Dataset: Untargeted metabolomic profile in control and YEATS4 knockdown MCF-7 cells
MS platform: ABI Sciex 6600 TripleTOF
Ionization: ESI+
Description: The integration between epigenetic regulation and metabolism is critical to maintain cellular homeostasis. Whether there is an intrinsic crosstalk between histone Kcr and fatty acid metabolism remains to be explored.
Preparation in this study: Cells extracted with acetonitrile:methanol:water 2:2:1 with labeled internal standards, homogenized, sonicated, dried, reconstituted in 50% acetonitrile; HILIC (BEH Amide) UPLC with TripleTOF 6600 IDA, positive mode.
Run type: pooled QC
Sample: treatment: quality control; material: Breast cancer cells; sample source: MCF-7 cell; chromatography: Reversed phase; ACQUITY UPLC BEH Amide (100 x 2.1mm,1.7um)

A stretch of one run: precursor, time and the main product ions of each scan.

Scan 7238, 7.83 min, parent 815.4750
(72.0826 : 4)
(86.1008 : 2)
(112.0628 : 2)
(168.0744 : 2)
(184.0741 : 6)
(235.7788 : 2)
(244.1646 : 2)
(284.0664 : 6)
(735.2653 : 4)
(815.4771 : 100)

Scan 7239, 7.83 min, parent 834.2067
(104.1086 : 9)
(184.0837 : 13)
(222.0403 : 27)
(355.0747 : 9)
(651.1331 : 9)
(705.1773 : 9)
(815.4771 : 40)
(815.9869 : 13)
(816.1957 : 9)
(834.2090 : 100)

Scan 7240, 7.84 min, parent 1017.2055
(140.0588 : 3)
(184.0684 : 3)
(222.0424 : 3)
(389.7335 : 3)
(405.1054 : 3)
(484.1217 : 13)
(613.1808 : 100)
(614.2009 : 7)
(834.2049 : 16)
(1017.2022 : 10)

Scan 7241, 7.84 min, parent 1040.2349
(281.1227 : 5)
(367.1616 : 5)
(387.3594 : 5)
(484.1279 : 14)
(492.8654 : 5)
(505.7846 : 5)
(613.1808 : 100)
(635.1841 : 9)
(1017.2246 : 9)
(1040.2354 : 22)

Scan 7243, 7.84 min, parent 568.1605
(110.0767 : 17)
(177.0383 : 100)
(231.0616 : 25)
(235.0242 : 25)
(243.0546 : 42)
(252.0850 : 17)
(271.0285 : 17)
(421.0948 : 69)
(475.1315 : 25)
(550.1536 : 34)

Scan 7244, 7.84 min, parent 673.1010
(86.1034 : 7)
(129.1066 : 7)
(143.0148 : 7)
(184.0856 : 14)
(220.2743 : 7)
(399.9878 : 28)
(421.0977 : 14)
(544.0396 : 14)
(655.1162 : 14)
(673.1047 : 100)

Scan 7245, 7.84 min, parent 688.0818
(86.0982 : 4)
(126.0605 : 11)
(150.0591 : 11)
(168.0744 : 15)
(184.0760 : 7)
(206.0367 : 7)
(248.0470 : 15)
(266.0564 : 18)
(284.0593 : 100)
(673.1047 : 11)

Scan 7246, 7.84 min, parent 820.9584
(65.9089 : 7)
(86.0956 : 7)
(184.0818 : 14)
(206.0730 : 14)
(284.0593 : 14)
(394.1154 : 14)
(484.1248 : 14)
(521.5025 : 14)
(803.2269 : 14)
(820.9523 : 100)

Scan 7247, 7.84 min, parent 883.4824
(86.0995 : 8)
(135.1349 : 8)
(185.0746 : 8)
(192.1091 : 8)
(253.9292 : 8)
(469.2620 : 16)
(820.6785 : 16)
(820.9805 : 16)
(821.1940 : 16)
(883.4869 : 100)

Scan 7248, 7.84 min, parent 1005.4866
(72.8807 : 4)
(86.0969 : 4)
(118.1538 : 4)
(256.2704 : 4)
(284.2725 : 4)
(311.1204 : 4)
(614.1939 : 8)
(883.4995 : 12)
(883.8086 : 17)
(1005.4971 : 100)

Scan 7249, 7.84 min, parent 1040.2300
(184.0780 : 5)
(397.9021 : 5)
(484.1402 : 5)
(593.3372 : 5)
(613.1843 : 100)
(614.1730 : 5)
(635.1629 : 5)
(636.1620 : 10)
(1005.4927 : 14)
(1040.2217 : 21)

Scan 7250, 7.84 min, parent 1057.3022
(613.1773 : 31)
(631.3787 : 18)
(705.8642 : 18)
(755.4002 : 18)
(1053.8459 : 41)
(1054.0375 : 46)
(1054.2291 : 25)
(1055.3337 : 79)
(1055.4432 : 100)
(1055.5802 : 25)
